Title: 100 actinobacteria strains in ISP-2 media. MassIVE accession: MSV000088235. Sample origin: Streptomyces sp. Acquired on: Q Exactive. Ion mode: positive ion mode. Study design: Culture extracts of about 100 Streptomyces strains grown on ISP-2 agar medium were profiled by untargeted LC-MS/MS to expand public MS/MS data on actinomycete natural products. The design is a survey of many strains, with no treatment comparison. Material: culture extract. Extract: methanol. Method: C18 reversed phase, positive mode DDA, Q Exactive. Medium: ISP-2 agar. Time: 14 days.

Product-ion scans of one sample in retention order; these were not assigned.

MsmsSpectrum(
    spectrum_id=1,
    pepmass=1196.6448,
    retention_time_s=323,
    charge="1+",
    data={185.1649: 20, 213.0912: 12, 213.1600: 36, 231.1705: 34, 284.1608: 100, 296.1284: 26, 302.1712: 67, 344.2549: 17, 355.1663: 14, 365.1502: 38, 373.2449: 25, 383.1605: 36, 383.2294: 15, 401.2398: 53, 464.2183: 40, 482.2292: 18, 629.2983: 13, 647.3085: 31}
)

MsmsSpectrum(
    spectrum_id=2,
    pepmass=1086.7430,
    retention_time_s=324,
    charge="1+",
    data={120.8600: 2, 196.1832: 1, 203.9086: 1, 258.1836: 1, 273.9337: 1, 320.1144: 1, 341.2955: 2, 355.1421: 1, 363.6790: 2, 380.7145: 2, 1067.7521: 4, 1068.7434: 13, 1069.7325: 4, 1086.7450: 100}
)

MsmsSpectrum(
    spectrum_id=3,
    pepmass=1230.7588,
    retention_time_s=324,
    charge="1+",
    data={131.8620: 3, 372.3006: 2, 1108.7284: 2, 1126.7413: 7, 1132.7299: 3, 1150.7374: 14, 1151.7435: 3, 1168.7483: 37, 1169.7505: 12, 1176.7178: 3, 1186.7625: 80, 1187.7650: 24, 1194.7286: 14, 1195.7316: 4, 1212.7382: 31, 1213.7415: 12, 1230.7537: 100}
)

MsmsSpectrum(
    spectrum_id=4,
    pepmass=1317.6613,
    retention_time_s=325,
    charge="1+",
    data={219.1494: 36, 231.1705: 48, 235.1080: 47, 247.1443: 53, 258.1086: 45, 296.1283: 34, 316.1658: 32, 334.1764: 57, 365.1500: 70, 377.1822: 34, 383.1604: 58, 405.1772: 100, 464.2185: 75, 482.2289: 35, 486.2353: 35, 504.2456: 46, 522.2559: 34, 647.3083: 60}
)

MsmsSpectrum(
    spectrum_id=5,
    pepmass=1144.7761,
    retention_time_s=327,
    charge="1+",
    data={286.1979: 1, 341.2951: 1, 1108.7460: 1, 1125.7618: 2, 1126.7632: 11, 1127.7659: 4, 1144.7814: 100}
)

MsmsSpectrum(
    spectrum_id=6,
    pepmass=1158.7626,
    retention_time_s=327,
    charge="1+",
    data={128.8578: 1, 128.8632: 1, 355.2753: 1, 998.6620: 1, 1096.7279: 1, 1114.7366: 2, 1115.7416: 1, 1122.7408: 1, 1140.7526: 12, 1141.7563: 4, 1158.7632: 100}
)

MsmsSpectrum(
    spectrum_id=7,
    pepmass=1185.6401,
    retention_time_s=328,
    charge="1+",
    data={201.1235: 20, 213.1599: 26, 231.1706: 45, 240.0981: 30, 258.1087: 44, 282.1815: 23, 285.1236: 58, 300.1920: 37, 303.1342: 59, 343.1979: 18, 371.1929: 100, 384.1922: 78, 389.2032: 40, 402.2027: 59, 452.2507: 30, 470.2614: 40, 488.2719: 42, 567.2820: 91}
)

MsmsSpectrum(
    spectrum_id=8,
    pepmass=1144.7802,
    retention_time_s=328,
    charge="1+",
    data={286.1983: 1, 286.3238: 1, 341.2968: 1, 1100.7275: 1, 1108.7426: 1, 1125.7632: 2, 1126.7655: 11, 1127.7681: 4, 1144.7819: 100}
)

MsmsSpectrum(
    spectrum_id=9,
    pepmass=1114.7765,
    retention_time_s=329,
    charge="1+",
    data={123.8587: 2, 123.8639: 4, 123.9704: 1, 123.9753: 1, 358.3221: 1, 1059.7344: 1, 1060.7400: 3, 1070.7170: 1, 1077.7401: 2, 1078.7522: 5, 1079.7545: 1, 1095.7478: 5, 1096.7599: 21, 1097.7631: 5, 1114.7722: 100}
)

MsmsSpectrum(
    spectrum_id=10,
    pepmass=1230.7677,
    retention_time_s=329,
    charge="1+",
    data={131.8665: 3, 341.2956: 3, 1126.7699: 8, 1150.7452: 5, 1168.7672: 21, 1169.7640: 5, 1185.7819: 4, 1186.7891: 84, 1187.7915: 24, 1194.7316: 6, 1212.7504: 17, 1213.7512: 5, 1230.7791: 100}
)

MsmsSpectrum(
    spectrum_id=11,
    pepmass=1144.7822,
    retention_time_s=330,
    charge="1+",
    data={127.0861: 1, 341.2971: 1, 1100.7296: 2, 1101.7294: 1, 1107.7471: 1, 1108.7561: 1, 1125.7635: 4, 1126.7688: 11, 1127.7695: 3, 1144.7808: 100}
)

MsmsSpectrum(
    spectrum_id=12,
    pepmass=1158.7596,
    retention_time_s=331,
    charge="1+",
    data={128.8582: 1, 128.8631: 1, 598.8548: 1, 827.7767: 1, 878.6017: 1, 1054.7163: 1, 1078.7146: 1, 1096.7266: 6, 1097.5049: 1, 1097.7329: 2, 1114.7375: 12, 1115.7400: 5, 1122.7098: 1, 1123.7119: 1, 1140.7468: 13, 1141.7533: 4, 1158.7625: 100}
)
